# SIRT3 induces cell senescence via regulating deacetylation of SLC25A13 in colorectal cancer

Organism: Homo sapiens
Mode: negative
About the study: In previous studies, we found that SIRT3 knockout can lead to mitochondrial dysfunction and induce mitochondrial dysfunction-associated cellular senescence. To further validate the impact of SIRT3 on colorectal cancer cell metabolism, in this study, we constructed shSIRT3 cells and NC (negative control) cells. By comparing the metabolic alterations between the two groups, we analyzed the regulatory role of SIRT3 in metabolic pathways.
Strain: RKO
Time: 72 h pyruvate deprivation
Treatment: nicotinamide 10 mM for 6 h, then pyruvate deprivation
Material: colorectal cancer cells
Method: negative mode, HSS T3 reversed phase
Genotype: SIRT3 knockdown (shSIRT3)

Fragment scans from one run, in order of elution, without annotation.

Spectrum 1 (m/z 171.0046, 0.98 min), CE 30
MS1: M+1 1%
171.005 = 26; 96.968 = 9; 78.957 = 100

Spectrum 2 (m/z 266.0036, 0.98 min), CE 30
195.043 = 26; 150.021 = 16; 146.044 = 100; 134.026 = 25; 128.033 = 17; 124.005 = 53; 119.033 = 11; 102.054 = 16; 96.968 = 18; 88.038 = 8; 87.007 = 40; 78.957 = 13; 74.989 = 8; 59.012 = 15

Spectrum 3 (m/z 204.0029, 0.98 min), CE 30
186.076 = 28; 186.059 = 12; 186.039 = 13; 168.026 = 17; 166.831 = 32; 160.096 = 7; 146.044 = 100; 142.068 = 5; 142.049 = 15; 129.037 = 5; 128.034 = 23; 102.054 = 13; 88.039 = 17; 74.023 = 18

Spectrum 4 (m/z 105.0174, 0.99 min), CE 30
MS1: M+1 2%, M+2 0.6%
105.017 = 100; 75.007 = 38; 72.991 = 42; 59.012 = 18

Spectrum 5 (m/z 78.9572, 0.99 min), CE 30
78.957 = 100; 78.917 = 1

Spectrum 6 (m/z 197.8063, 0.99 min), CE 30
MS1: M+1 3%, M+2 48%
197.806 = 100; 162.837 = 91; 160.840 = 34; 78.957 = 4

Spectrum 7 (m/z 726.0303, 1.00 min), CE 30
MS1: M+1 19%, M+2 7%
629.057 = 14; 628.054 = 100; 606.071 = 10; 585.047 = 8; 495.016 = 6; 444.006 = 11; 424.975 = 14; 401.996 = 24; 312.948 = 9; 282.037 = 11; 240.927 = 13; 198.916 = 15; 96.968 = 6; 78.957 = 22

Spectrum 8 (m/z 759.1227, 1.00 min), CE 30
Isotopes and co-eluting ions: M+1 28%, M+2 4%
629.057 = 12; 628.054 = 100; 585.048 = 8; 540.050 = 6; 495.016 = 7; 444.007 = 9; 424.975 = 12; 401.995 = 22; 312.948 = 5; 282.036 = 6; 240.927 = 13; 198.916 = 12; 96.968 = 5; 78.957 = 15

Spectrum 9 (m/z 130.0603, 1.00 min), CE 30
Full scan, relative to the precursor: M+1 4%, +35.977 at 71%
88.038 = 100; 87.043 = 20

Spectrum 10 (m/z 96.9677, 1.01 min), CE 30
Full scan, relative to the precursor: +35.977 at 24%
96.968 = 19; 78.957 = 100

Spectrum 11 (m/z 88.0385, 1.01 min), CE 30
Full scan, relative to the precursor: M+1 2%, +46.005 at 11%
88.039 = 100; 71.012 = 4; 59.012 = 5

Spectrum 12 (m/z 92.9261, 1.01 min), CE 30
92.926 = 100; 69.934 = 1; 69.931 = 1

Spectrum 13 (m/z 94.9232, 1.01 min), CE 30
94.923 = 100; 67.028 = 1

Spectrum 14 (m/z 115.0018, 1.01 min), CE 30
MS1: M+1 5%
115.002 = 15; 98.023 = 7; 88.039 = 3; 74.023 = 19; 72.044 = 7; 71.012 = 100

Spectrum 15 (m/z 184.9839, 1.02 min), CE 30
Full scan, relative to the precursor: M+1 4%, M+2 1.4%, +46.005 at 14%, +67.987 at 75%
184.984 = 18; 96.968 = 100; 78.957 = 71

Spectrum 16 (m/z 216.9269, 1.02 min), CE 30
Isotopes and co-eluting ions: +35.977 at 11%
198.916 = 15; 96.968 = 100; 96.920 = 3; 78.957 = 35

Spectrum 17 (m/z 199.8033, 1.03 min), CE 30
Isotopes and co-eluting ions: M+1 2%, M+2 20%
199.803 = 100; 164.834 = 56; 162.837 = 60

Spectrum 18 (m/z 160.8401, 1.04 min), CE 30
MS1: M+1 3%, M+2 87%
160.840 = 100; 125.871 = 1

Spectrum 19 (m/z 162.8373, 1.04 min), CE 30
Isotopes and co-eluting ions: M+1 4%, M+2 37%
162.837 = 100; 105.017 = 11

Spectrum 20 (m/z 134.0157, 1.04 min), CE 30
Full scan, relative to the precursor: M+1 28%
134.016 = 33; 117.006 = 21; 116.005 = 100; 115.002 = 9; 96.968 = 45; 90.026 = 5; 78.957 = 6; 75.007 = 7; 73.995 = 6; 73.016 = 4; 72.991 = 6; 72.015 = 37; 71.012 = 21

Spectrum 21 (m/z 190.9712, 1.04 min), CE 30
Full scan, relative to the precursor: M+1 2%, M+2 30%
134.016 = 4; 133.012 = 100; 115.002 = 22; 71.012 = 3

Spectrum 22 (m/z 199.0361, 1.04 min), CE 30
199.036 = 25; 164.834 = 88; 163.838 = 6; 162.837 = 100; 152.994 = 3; 124.999 = 33; 78.957 = 39

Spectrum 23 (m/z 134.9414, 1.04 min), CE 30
118.009 = 4; 117.006 = 63; 115.002 = 14; 96.968 = 100; 92.024 = 9; 78.957 = 19; 75.007 = 21; 74.996 = 3; 73.016 = 13; 72.991 = 5; 71.012 = 21

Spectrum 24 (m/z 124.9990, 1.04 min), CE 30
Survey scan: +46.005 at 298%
124.999 = 5; 82.028 = 3; 78.957 = 100

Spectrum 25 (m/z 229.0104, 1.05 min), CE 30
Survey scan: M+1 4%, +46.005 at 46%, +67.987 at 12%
229.010 = 7; 211.000 = 6; 186.864 = 4; 171.005 = 41; 138.978 = 16; 96.968 = 100; 92.926 = 3; 78.957 = 64

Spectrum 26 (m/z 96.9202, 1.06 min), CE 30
78.957 = 100

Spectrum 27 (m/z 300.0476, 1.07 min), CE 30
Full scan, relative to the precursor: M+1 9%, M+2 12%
300.048 = 28; 199.000 = 17; 138.978 = 7; 96.968 = 100; 78.957 = 74

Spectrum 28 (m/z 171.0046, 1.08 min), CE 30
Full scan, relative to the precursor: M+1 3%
171.005 = 25; 96.968 = 11; 78.957 = 100

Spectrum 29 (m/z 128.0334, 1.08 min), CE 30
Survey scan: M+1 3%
128.033 = 100; 101.023 = 4; 85.028 = 11; 84.043 = 1; 82.028 = 3

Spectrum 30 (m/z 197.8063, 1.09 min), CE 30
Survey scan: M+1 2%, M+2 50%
197.806 = 100; 162.837 = 91; 160.840 = 34; 78.957 = 6
